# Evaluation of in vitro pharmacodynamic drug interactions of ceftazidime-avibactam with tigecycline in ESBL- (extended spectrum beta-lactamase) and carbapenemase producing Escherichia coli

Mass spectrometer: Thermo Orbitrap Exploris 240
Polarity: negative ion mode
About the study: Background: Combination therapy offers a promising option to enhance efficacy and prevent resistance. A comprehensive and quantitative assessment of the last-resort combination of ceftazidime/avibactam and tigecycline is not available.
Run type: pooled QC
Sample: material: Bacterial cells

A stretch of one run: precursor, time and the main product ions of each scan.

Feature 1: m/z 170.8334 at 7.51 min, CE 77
170.8335 100 | 91.9240 1 | 40.0037 1

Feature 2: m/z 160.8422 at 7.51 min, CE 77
160.8425 100 | 61.9228 1

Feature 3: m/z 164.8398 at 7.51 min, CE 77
164.8382 100 | 102.9652 1 | 58.9098 1

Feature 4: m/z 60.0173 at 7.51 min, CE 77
60.0173 100

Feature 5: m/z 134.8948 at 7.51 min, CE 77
134.8948 100 | 99.9260 15

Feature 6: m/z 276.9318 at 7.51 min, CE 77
276.9324 79 | 258.9216 100 | 214.9141 19 | 94.9747 15

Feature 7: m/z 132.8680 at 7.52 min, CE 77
133.0523 13 | 132.9006 2 | 132.8681 100

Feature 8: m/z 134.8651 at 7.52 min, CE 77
134.8657 100 | 99.9259 6

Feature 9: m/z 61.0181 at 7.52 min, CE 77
61.0182 100 | 43.9938 1 | 42.8537 1

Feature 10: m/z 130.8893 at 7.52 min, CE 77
130.8895 100 | 119.8669 2 | 87.0453 5 | 42.9757 1

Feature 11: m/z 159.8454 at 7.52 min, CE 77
159.8454 100 | 127.0680 6 | 117.0965 6 | 61.9886 25

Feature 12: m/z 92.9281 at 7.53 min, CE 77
92.9282 100 | 49.1613 2

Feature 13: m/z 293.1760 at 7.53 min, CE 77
274.8808 13 | 236.1059 61 | 221.1823 6 | 221.1550 100 | 220.1714 4 | 220.1469 51 | 193.1602 3 | 192.1163 7 | 71.0141 5

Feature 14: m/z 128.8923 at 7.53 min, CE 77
128.8924 100 | 114.1558 1 | 65.8704 1 | 49.1750 1

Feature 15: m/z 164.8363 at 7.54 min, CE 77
164.8380 100 | 154.3079 2 | 138.9279 1 | 78.3107 1 | 67.1978 2 | 57.6368 1 | 44.5599 1

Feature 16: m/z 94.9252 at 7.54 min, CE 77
94.9251 100 | 76.9700 6 | 44.7242 3

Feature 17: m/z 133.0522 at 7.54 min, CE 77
133.0523 17 | 132.9109 1 | 132.9005 3 | 132.8681 100

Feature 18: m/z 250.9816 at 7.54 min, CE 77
203.8322 99 | 133.9601 100 | 133.5759 90 | 97.3564 86 | 93.7611 86 | 53.9732 81 | 50.2992 85

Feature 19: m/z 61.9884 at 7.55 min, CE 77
61.9885 100 | 45.9935 7

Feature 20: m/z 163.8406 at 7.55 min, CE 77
163.8404 100 | 135.3403 3 | 105.5952 3 | 89.7494 3 | 64.3710 4 | 55.9036 3 | 42.5324 4 | 40.9950 3 | 40.4247 3

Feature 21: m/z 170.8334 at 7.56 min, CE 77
170.8336 100 | 52.9123 1 | 50.9459 1

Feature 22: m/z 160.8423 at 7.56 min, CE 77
160.8425 100 | 113.9601 1 | 49.9299 1 | 40.0105 1

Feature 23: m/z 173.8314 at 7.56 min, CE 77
173.8315 100 | 155.9478 27 | 91.1889 7 | 77.9701 9

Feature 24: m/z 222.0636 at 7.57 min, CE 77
181.6677 88 | 92.4917 95 | 77.8954 100 | 56.9631 88 | 55.8065 92 | 55.7716 97

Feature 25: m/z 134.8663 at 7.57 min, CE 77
134.8657 100 | 99.9259 8

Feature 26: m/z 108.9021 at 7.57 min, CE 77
108.9026 100 | 105.1411 23 | 92.1010 20 | 85.4833 25 | 71.1219 22 | 63.8675 22 | 58.4382 23 | 40.5279 20

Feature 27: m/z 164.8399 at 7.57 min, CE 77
164.8382 100 | 150.4309 1 | 129.8091 1 | 129.6237 1 | 106.9194 1 | 98.5434 1 | 53.6839 1 | 50.3779 1 | 47.2798 1 | 40.8688 1

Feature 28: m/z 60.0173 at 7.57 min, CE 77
60.0173 100

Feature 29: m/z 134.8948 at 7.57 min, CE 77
134.8947 100 | 99.9259 15

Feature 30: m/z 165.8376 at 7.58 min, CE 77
165.8375 100 | 79.9576 7 | 78.1100 4
